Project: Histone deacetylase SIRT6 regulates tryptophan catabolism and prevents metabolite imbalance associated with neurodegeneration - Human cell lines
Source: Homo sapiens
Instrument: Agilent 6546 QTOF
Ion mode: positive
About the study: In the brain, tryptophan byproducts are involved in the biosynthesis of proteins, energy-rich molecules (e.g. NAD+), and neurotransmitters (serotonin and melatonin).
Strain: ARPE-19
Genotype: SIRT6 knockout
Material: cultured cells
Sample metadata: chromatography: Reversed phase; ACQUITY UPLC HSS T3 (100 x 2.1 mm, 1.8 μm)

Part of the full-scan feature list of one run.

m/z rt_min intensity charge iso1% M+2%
247.943 19.11 1.8e4 - - -
200.994 19.20 4.5e4 - - -
97.968 19.22 7.7e4 - - -
181.988 19.22 4.9e4 - - -
109.943 19.22 4.7e4 - - -
113.963 19.22 4.4e4 - - -
140.961 19.22 3.8e4 - - -
174.953 19.24 4.1e4 - - -
109.022 19.24 3.7e4 - - -
318.886 19.24 1.8e4 - - -
172.956 19.26 1.1e5 - - -
287.888 19.26 7.6e4 1 13 8
139.963 19.26 6.6e4 - - -
89.529 19.28 1.6e5 - - -
98.512 19.28 3.4e4 - - -
81.937 19.30 7.8e4 - - -
110.521 19.30 6.5e4 - - -
72.937 19.30 2.8e4 - - -
328.915 19.30 2.4e4 - - -
180.989 19.36 1.0e5 - - -
147.970 19.36 5.2e4 - - -
131.930 19.36 3.0e4 - - -
304.891 19.36 2.7e4 - - -
127.457 19.36 2.4e4 - - -
142.961 19.40 4.6e4 - - -
183.987 19.45 1.1e5 - - -
153.982 19.45 4.7e4 - - -
112.956 19.47 5.2e4 - - -
128.950 19.53 3.8e4 - - -
371.949 19.53 2.3e4 1 24 -
348.946 19.55 7.5e4 2 24 -
138.480 19.61 1.7e4 - - -
357.447 19.68 3.0e4 - - -
351.435 19.70 4.3e4 - - -
336.935 19.76 1.7e4 - - -
328.433 19.80 2.4e4 - - -
